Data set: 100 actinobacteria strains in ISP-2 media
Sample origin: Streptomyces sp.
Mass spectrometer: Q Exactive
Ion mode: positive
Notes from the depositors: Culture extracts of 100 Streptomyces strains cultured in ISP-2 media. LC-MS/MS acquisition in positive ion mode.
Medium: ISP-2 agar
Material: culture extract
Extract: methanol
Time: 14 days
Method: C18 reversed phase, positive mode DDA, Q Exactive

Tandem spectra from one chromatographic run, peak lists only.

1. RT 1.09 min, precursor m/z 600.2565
ProductMz	int
585.2355	526
584.2331	1000
498.1671	198
497.1648	534
496.1593	104
416.1614	161
415.1593	549
414.1564	259
398.1327	92
315.0636	99

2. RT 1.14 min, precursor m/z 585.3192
ProductMz	int
585.3196	1000
570.2176	48
569.2150	336
568.2904	56
568.2324	41
482.1461	181
467.2078	71
400.1407	181
385.2026	49
383.1141	33

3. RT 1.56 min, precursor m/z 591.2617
ProductMz	int
591.2626	1000
521.1920	56
520.1888	355
519.1925	13
502.1796	23
423.1720	14
405.1622	66
215.1394	21
129.1023	16
110.0715	21

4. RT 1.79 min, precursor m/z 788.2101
ProductMz	int
362.1829	95
361.1796	1000
348.0708	235
343.1690	46
303.1378	29
261.1270	57
259.1115	70
177.0695	70
136.0619	214

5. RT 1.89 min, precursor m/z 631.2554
ProductMz	int
631.2567	1000
613.2661	10
612.2845	6
605.2792	6
512.1823	15
430.1772	15
429.1750	10
245.1138	7
129.1022	13
110.0713	6

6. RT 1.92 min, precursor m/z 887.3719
ProductMz	int
457.2417	92
431.1414	126
345.1600	59
344.1570	1000
327.1306	287
302.0989	61
247.1041	63
244.1297	135
212.1030	100
155.0818	88

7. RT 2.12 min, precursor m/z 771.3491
ProductMz	int
771.3478	471
585.2522	1000
470.2251	611
452.2143	546
357.1409	621
339.1303	669
270.1086	309
213.0872	372
187.1079	854
185.0924	248

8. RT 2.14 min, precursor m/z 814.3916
ProductMz	int
814.3893	1000
714.2902	35
697.2809	47
696.2788	190
654.2686	36
614.2734	86
572.2627	79
554.2515	55
496.1624	189
414.1564	114

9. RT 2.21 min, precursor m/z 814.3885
ProductMz	int
814.3886	1000
714.2881	33
697.2798	34
696.2781	184
654.2672	43
614.2723	73
572.2619	81
554.2518	53
496.1617	167
414.1562	124

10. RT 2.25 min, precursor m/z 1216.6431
ProductMz	int
657.2861	80
656.2833	161
615.2752	79
614.2728	184
562.3643	416
561.3613	1000
443.2502	90
319.2343	218
243.1342	320
201.1235	174

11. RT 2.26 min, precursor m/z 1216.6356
ProductMz	int
656.2833	165
614.2728	197
562.3643	119
561.3614	1000
443.2504	84
401.2399	35
361.2450	26
319.2343	186
243.1342	265
201.1235	125

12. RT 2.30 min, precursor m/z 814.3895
ProductMz	int
814.3890	1000
714.2893	37
696.2794	148
654.2672	40
614.2733	79
572.2632	80
554.2513	43
497.1650	34
496.1625	135
414.1565	82

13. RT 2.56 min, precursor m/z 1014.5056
ProductMz	int
1014.5055	1000
896.3950	110
772.3796	118
696.2783	184
654.2664	66
614.2723	81
572.2620	110
554.2495	46
514.1710	52
496.1617	84

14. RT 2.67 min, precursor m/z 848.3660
ProductMz	int
686.3152	211
585.2673	75
385.1724	321
357.1762	44
303.1538	65
302.1503	1000
284.1247	58
205.0976	111
177.0760	39
171.1132	41

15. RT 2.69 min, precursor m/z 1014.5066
ProductMz	int
1014.5057	1000
896.3935	132
772.3801	116
696.2803	229
654.2695	76
614.2758	87
572.2642	68
496.1631	91
243.1350	92
177.0761	264

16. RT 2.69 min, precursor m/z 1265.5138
ProductMz	int
575.3767	21
201.1237	21
178.0792	30
177.0760	1000
159.0654	137
145.0497	115
129.0546	51
127.0391	137

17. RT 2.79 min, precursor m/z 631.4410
ProductMz	int
631.4406	688
527.3444	177
385.2451	125
327.2284	458
309.2177	1000
305.2187	406
227.1394	142
201.1236	333
187.1080	140
185.1287	161

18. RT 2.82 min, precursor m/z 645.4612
ProductMz	int
645.4594	657
627.4449	270
385.2450	110
341.2075	119
327.2281	311
327.1922	105
319.2344	542
309.2176	1000
201.1236	530
185.1286	119

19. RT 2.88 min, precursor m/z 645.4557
ProductMz	int
645.4556	1000
627.4448	191
527.3442	279
385.2449	197
327.2282	444
319.2343	468
309.2175	737
303.2393	129
201.1235	350
185.1286	177

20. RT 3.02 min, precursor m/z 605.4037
ProductMz	int
605.4032	890
488.2952	109
487.2919	699
303.2392	594
303.1705	1000
267.1341	216
221.1650	235
202.1270	132
201.1235	336
185.1286	310

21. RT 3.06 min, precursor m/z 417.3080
ProductMz	int
417.3078	390
382.0878	39
300.2003	44
299.1970	493
292.1005	38
202.1270	50
201.1236	1000
200.1647	38
165.1025	69
102.0916	47

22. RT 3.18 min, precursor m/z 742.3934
ProductMz	int
742.3935	1000
725.3854	88
724.3829	370
707.3550	23
706.3732	22
624.2820	42
606.2718	68
524.2657	80
454.1507	17
424.1660	35

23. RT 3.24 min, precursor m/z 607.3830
ProductMz	int
607.3823	230
415.2195	75
330.1299	563
305.2185	225
304.1741	94
303.1706	1000
215.1029	91
201.1235	283
187.1079	82
185.1286	173

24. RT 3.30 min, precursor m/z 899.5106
ProductMz	int
446.2336	118
445.2298	1000
427.2191	160
356.2184	576
312.1920	241
235.0927	287
227.1757	458
211.1444	618
199.1807	333
183.1494	458

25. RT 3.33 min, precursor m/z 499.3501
ProductMz	int
499.3495	851
382.2420	136
381.2388	1000
363.2281	375
264.1960	60
201.1234	82
186.1125	46
185.1286	173
179.1068	94
133.1013	43

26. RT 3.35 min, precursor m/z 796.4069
ProductMz	int
796.4039	1000
779.3947	154
778.3933	563
766.3928	218
760.3818	97
748.3800	70
678.2905	65
578.2761	138
566.2761	50
466.1777	48

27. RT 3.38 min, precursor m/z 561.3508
ProductMz	int
344.2265	65
343.2231	675
327.1917	59
325.2125	337
309.1811	63
301.1396	91
243.1342	82
219.1342	541
202.1270	61
201.1235	1000

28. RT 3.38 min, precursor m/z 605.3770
ProductMz	int
452.2759	278
406.2706	115
353.2076	526
335.1970	777
271.1653	286
270.1703	148
252.1596	124
202.1271	159
201.1236	1000
173.1287	192

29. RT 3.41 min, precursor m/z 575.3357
ProductMz	int
440.2397	165
394.2342	171
361.2450	106
341.1712	549
323.1606	1000
258.1339	162
240.1233	149
215.1030	704
201.1236	393
173.1287	186

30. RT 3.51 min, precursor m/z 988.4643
ProductMz	int
774.3305	143
712.3519	182
498.2199	427
470.2251	201
402.1627	126
385.1359	1000
367.1256	181
339.1303	161
270.1088	315
215.1394	304

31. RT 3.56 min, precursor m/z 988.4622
ProductMz	int
774.3317	170
746.3370	111
712.3517	234
498.2198	431
470.2250	202
385.1357	1000
367.1251	210
339.1304	166
270.1087	385
215.1393	272

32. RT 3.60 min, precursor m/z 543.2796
ProductMz	int
543.2795	661
444.2666	51
443.2634	318
425.2650	112
343.1634	209
325.2126	191
243.1470	182
219.1342	98
202.1271	46
201.1236	1000

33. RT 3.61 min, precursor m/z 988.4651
ProductMz	int
774.3321	154
712.3527	163
498.2201	463
470.2249	172
402.1623	110
385.1358	1000
367.1252	186
339.1307	133
270.1088	324
215.1394	272

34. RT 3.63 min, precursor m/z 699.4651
ProductMz	int
699.4657	746
682.3647	237
581.3564	106
385.2448	92
382.2424	108
381.2389	1000
363.2284	279
319.2343	397
201.1235	360
185.1289	91

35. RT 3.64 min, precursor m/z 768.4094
ProductMz	int
768.4091	1000
751.4007	102
750.3983	444
733.3736	27
732.3889	21
650.2988	43
632.2876	73
550.2820	91
451.1881	16
450.1817	33

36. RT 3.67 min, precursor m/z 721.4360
ProductMz	int
452.2760	449
434.2654	214
353.2075	657
335.1969	1000
270.1702	242
252.1597	198
219.1342	169
217.1186	488
201.1235	204
173.1287	205

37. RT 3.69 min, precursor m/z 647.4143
ProductMz	int
487.2918	310
345.2499	734
303.1705	1000
267.1340	130
227.1391	306
221.1650	151
204.1384	112
201.1234	122
185.1286	278
145.1337	132

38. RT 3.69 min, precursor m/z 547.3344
ProductMz	int
412.2448	140
394.2341	111
366.2391	227
313.1761	629
295.1656	1000
243.1342	146
230.1390	156
212.1283	198
201.1236	374
173.1287	276

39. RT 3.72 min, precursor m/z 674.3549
ProductMz	int
394.2340	179
341.1712	570
323.1964	159
323.1606	1000
316.1870	243
258.1339	154
240.1233	152
217.1186	726
201.1235	297
173.1287	387

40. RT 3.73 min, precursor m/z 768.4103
ProductMz	int
768.4108	1000
751.4000	36
750.3990	142
664.2772	20
650.2976	39
632.2872	30
568.2933	56
554.2521	21
550.2820	55
450.1800	21

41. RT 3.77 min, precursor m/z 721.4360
ProductMz	int
452.2760	792
434.2656	194
417.2349	277
353.2076	1000
335.1969	979
316.1871	197
270.1702	244
217.1186	608
201.1236	274
173.1287	244

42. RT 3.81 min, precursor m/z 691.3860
ProductMz	int
440.2397	332
394.2342	156
341.1712	718
323.1605	1000
316.1871	102
258.1339	164
240.1232	108
217.1186	404
201.1235	161
173.1287	187

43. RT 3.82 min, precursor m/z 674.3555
ProductMz	int
440.2394	148
394.2341	161
341.1712	591
323.1961	143
323.1605	1000
258.1339	173
240.1232	143
217.1186	486
201.1235	189
173.1286	294

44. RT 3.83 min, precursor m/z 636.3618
ProductMz	int
334.1977	85
304.1741	107
303.1707	1000
204.1386	110
201.1236	164
185.1287	213
168.1022	25

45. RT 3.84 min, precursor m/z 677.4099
ProductMz	int
444.2709	515
426.2603	1000
408.2498	934
380.2549	300
327.1919	739
309.1813	667
219.1342	271
217.1186	908
201.1235	428
173.1286	458

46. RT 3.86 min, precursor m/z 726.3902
ProductMz	int
726.3907	1000
708.3808	30
682.3622	25
656.3560	23
655.3532	131
637.3455	8
611.3674	14
582.2759	9
527.3045	10
201.1234	9

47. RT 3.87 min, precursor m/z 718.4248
ProductMz	int
466.2920	244
367.2229	318
353.2075	515
351.1917	250
349.2126	547
335.1968	637
316.1870	266
217.1186	1000
201.1235	512
187.1443	341

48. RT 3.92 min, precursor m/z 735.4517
ProductMz	int
466.2916	421
448.2808	247
420.2860	228
353.2074	747
349.2125	255
335.1968	1000
233.1498	195
217.1185	585
215.1393	243
187.1442	287

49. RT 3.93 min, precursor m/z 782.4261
ProductMz	int
782.4251	1000
765.4163	124
764.4137	458
747.3875	26
746.4031	20
664.3150	42
646.3027	73
564.2975	87
464.1972	37
454.1512	20

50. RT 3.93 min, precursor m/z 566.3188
ProductMz	int
483.2455	129
367.1117	30
284.1327	31
283.1292	572
201.1237	88
183.1128	85
167.0897	44
166.0865	1000
165.1024	87
154.0864	32

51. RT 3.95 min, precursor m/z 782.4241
ProductMz	int
782.4250	1000
765.4163	121
764.4139	500
747.3884	26
746.4047	21
664.3140	46
646.3031	76
564.2975	91
464.1970	34
454.1511	17

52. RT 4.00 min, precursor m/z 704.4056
ProductMz	int
452.2758	313
371.2182	253
353.2070	342
339.1918	317
321.1811	251
319.2019	270
219.1342	274
217.1187	1000
201.1235	466
173.1287	340

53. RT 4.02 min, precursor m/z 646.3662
ProductMz	int
412.2447	223
366.2390	322
313.1760	429
299.1604	741
295.1655	753
281.1498	968
217.1185	1000
201.1234	371
187.1443	443
173.1287	371

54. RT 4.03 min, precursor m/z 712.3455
ProductMz	int
712.3494	1000
694.3317	91
668.3183	155
650.3094	39
641.3153	38
624.2916	202
566.2404	107
484.2351	104
425.2073	81
201.1241	35

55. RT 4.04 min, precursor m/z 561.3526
ProductMz	int
380.2549	247
319.2344	381
313.1762	738
295.1656	1000
243.1342	640
230.1391	161
215.1393	259
212.1284	267
201.1236	583
187.1442	350

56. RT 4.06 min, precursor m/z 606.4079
ProductMz	int
454.2918	276
436.2810	992
418.2703	176
408.2860	284
390.2755	232
337.2124	903
319.2019	1000
233.1498	212
201.1235	313
173.1287	276

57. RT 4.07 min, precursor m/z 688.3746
ProductMz	int
436.2808	219
341.1711	779
337.2123	358
323.1604	1000
319.2019	474
240.1232	213
217.1185	802
215.1393	204
187.1443	447
173.1286	260

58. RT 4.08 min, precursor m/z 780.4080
ProductMz	int
780.4087	1000
763.3908	52
762.3981	132
680.3083	20
663.3008	21
662.2975	109
580.2919	118
480.1917	66
463.1890	46
454.1510	21

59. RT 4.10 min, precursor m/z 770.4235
ProductMz	int
770.4244	1000
753.3926	56
752.3997	70
751.3968	27
726.3624	150
665.3159	32
652.3141	50
570.3066	48
552.2994	30
201.1233	31

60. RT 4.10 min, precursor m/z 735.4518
ProductMz	int
466.2917	541
417.2349	376
385.2338	269
367.2231	467
353.2073	259
316.1870	358
284.1859	281
219.1342	376
217.1186	1000
201.1235	367

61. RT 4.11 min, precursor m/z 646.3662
ProductMz	int
412.2446	129
366.2391	165
316.1870	94
313.1761	575
295.1655	1000
230.1389	130
217.1186	465
212.1283	172
201.1235	172
173.1287	298

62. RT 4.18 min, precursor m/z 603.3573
ProductMz	int
369.2024	506
351.1918	906
327.1917	438
309.1811	669
300.1709	1000
272.1759	553
226.1439	280
215.1393	331
201.1235	411
187.1443	490

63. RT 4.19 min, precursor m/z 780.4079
ProductMz	int
780.4086	1000
764.3818	19
763.3892	46
762.3981	93
663.3016	17
662.2980	98
580.2920	115
554.2511	19
480.1917	54
463.1890	42

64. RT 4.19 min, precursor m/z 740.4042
ProductMz	int
740.4062	1000
722.3973	34
708.3792	10
696.3734	21
670.3704	21
669.3690	121
625.3844	13
555.2830	17
541.3218	11
201.1236	9

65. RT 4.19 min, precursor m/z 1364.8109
ProductMz	int
638.3773	104
458.2864	978
440.2760	1000
422.2652	651
417.2347	282
341.2073	223
323.1964	126
316.1870	105
217.1185	368
201.1234	133

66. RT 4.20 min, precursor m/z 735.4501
ProductMz	int
484.3023	524
466.2918	757
385.2338	334
371.2185	229
367.2234	374
353.2081	247
284.1858	250
219.1342	304
217.1186	1000
201.1234	300

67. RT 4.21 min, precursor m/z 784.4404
ProductMz	int
784.4400	1000
767.4316	112
766.4294	396
749.4023	26
748.4200	25
666.3310	34
648.3190	70
566.3133	92
554.2526	16
466.2124	25

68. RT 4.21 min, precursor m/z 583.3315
ProductMz	int
583.3322	1000
565.3258	17
539.3054	22
511.3112	30
485.2668	29
484.2637	249
466.2520	15
438.2581	23
385.1949	33
201.1236	51

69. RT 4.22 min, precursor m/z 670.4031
ProductMz	int
390.2755	309
337.2124	529
319.2019	1000
316.1871	165
305.1860	151
231.1343	132
217.1186	715
201.1234	228
187.1442	128
173.1286	388

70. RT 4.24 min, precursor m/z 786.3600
ProductMz	int
786.3597	1000
768.4343	124
767.4321	217
754.4219	26
750.4102	18
667.3297	26
649.3221	39
567.3155	45
566.3152	19
201.1238	20

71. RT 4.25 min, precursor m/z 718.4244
ProductMz	int
484.3021	223
466.2918	450
385.2342	219
367.2232	375
353.2072	265
349.2129	214
219.1342	328
217.1186	1000
201.1236	491
173.1287	364

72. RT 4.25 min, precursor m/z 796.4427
ProductMz	int
796.4412	1000
779.4318	156
778.4296	562
761.4051	25
678.3307	42
660.3190	90
578.3131	89
478.2119	28
130.0863	23
130.0500	27

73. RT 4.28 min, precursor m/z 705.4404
ProductMz	int
436.2810	1000
417.2347	462
390.2754	372
337.2124	827
323.1967	505
319.2019	939
316.1870	418
305.1862	405
217.1185	982
173.1286	325

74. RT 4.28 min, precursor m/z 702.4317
ProductMz	int
450.2966	392
351.2282	496
337.2123	883
333.2174	727
319.2018	977
231.1341	402
217.1185	1000
201.1235	380
187.1442	599
173.1286	402

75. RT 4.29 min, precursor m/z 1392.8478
ProductMz	int
454.2915	630
436.2811	1000
431.2504	202
417.2348	433
408.2861	184
337.2125	270
323.1967	189
319.2021	229
316.1872	190
217.1186	311

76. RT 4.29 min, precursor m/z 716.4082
ProductMz	int
464.2759	302
383.2180	521
365.2075	1000
347.1969	550
316.1870	201
282.1702	527
264.1596	290
219.1341	313
217.1185	546
201.1234	324

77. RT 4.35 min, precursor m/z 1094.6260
ProductMz	int
634.3817	100
454.2915	614
436.2809	1000
426.2967	148
417.2347	239
408.2859	164
337.2124	353
319.2018	284
233.1498	134
217.1185	259

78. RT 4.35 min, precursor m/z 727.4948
ProductMz	int
727.4968	868
710.3961	375
683.3372	142
682.3361	110
639.3113	167
638.3079	175
409.2702	462
401.2400	348
319.2344	499
201.1235	1000

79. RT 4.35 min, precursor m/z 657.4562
ProductMz	int
385.2451	92
361.2448	259
345.2500	75
298.2210	90
297.2175	1000
217.1186	182
201.1235	303
198.1854	104
185.1286	220
161.1287	61

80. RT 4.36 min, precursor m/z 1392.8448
ProductMz	int
472.3022	132
454.2916	667
436.2811	1000
426.2967	138
417.2348	235
408.2862	145
337.2125	310
319.2019	274
233.1498	185
217.1185	251

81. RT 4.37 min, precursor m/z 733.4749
ProductMz	int
436.2810	620
385.2336	326
367.2231	477
337.2124	537
319.2019	563
284.1858	314
233.1498	552
217.1185	1000
215.1393	419
187.1443	551

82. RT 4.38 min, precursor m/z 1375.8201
ProductMz	int
454.2916	468
436.2811	1000
431.2502	162
417.2347	204
408.2861	200
337.2126	530
323.1969	231
319.2020	473
233.1499	333
217.1186	507

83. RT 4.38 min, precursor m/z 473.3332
ProductMz	int
330.1849	65
314.2158	36
313.2124	380
243.1342	115
233.1496	31
214.1804	23
202.1270	47
201.1235	1000
165.1024	52
161.1287	47

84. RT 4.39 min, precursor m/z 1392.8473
ProductMz	int
472.3023	297
454.2916	705
436.2810	1000
431.2504	232
417.2348	172
337.2123	243
323.1967	169
319.2019	208
233.1498	389
217.1186	333

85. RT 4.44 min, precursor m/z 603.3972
ProductMz	int
450.2966	327
422.3015	105
404.2912	220
351.2282	689
337.2123	105
333.2176	1000
319.2018	110
268.1910	123
201.1235	305
173.1287	318

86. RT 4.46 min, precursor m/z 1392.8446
ProductMz	int
472.3024	965
454.2917	1000
436.2810	906
431.2506	249
417.2344	190
408.2867	144
341.2080	189
219.1342	260
217.1186	344
187.1443	133

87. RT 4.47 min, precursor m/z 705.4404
ProductMz	int
472.3022	433
454.2916	851
436.2811	1000
408.2861	331
341.2076	506
337.2125	381
323.1969	452
219.1342	325
217.1186	937
187.1443	376

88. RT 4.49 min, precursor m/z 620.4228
ProductMz	int
468.3072	367
450.2966	611
422.3015	162
369.2387	292
351.2281	518
333.2175	276
268.1909	491
219.1341	1000
201.1234	441
173.1286	251

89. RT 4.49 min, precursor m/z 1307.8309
ProductMz	int
486.3179	231
472.3023	919
468.3075	260
454.2916	1000
450.2966	248
436.2810	791
417.2346	217
219.1341	347
217.1186	380
201.1234	179

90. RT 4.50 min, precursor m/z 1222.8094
ProductMz	int
486.3179	668
472.3018	371
468.3072	731
454.2917	469
450.2963	744
436.2812	425
351.2280	308
268.1911	208
219.1342	1000
201.1235	305

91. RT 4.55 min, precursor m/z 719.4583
ProductMz	int
450.2968	623
431.2505	456
422.3017	205
404.2913	291
337.2126	1000
330.2028	414
319.2020	774
217.1186	841
215.1394	356
187.1443	509

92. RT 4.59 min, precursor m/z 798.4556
ProductMz	int
798.4559	1000
781.4481	66
780.4455	258
680.3457	52
663.3384	17
662.3357	60
598.3398	22
580.3286	65
564.2983	19
480.2293	35

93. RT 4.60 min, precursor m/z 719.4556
ProductMz	int
450.2964	609
431.2503	179
422.3014	207
404.2910	283
337.2122	1000
330.2025	183
319.2018	818
217.1184	544
215.1392	235
187.1442	383

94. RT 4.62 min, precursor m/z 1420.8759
ProductMz	int
468.3074	609
450.2966	1000
440.3125	193
431.2505	356
422.3018	211
337.2125	461
330.2026	134
319.2021	312
217.1186	276
187.1443	112

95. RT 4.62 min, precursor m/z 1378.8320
ProductMz	int
468.3073	584
450.2967	1000
431.2506	351
426.2601	583
417.2348	314
337.2125	524
327.1917	431
319.2020	368
309.1812	381
217.1185	533

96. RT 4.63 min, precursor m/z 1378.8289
ProductMz	int
468.3074	459
450.2968	1000
431.2505	430
426.2603	551
417.2350	389
337.2126	544
327.1917	494
319.2020	279
309.1814	388
217.1186	597

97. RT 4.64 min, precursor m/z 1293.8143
ProductMz	int
468.3073	535
450.2967	1000
440.3127	177
431.2506	301
422.3014	159
417.2344	280
337.2125	408
330.2032	169
319.2024	269
217.1186	424

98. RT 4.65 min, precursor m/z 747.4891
ProductMz	int
450.2966	806
417.2349	304
351.2283	375
337.2125	695
333.2179	269
319.2020	559
219.1342	358
217.1187	1000
215.1394	273
187.1444	306

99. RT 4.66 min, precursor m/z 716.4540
ProductMz	int
365.2076	607
351.2281	505
333.2176	431
268.1910	357
233.1499	446
231.1342	449
217.1186	1000
201.1237	303
187.1443	466
173.1288	346

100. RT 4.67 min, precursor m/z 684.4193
ProductMz	int
404.2913	396
351.2283	459
337.2126	500
333.2177	996
319.2021	711
316.1870	180
217.1186	1000
201.1235	198
187.1443	344
173.1287	402
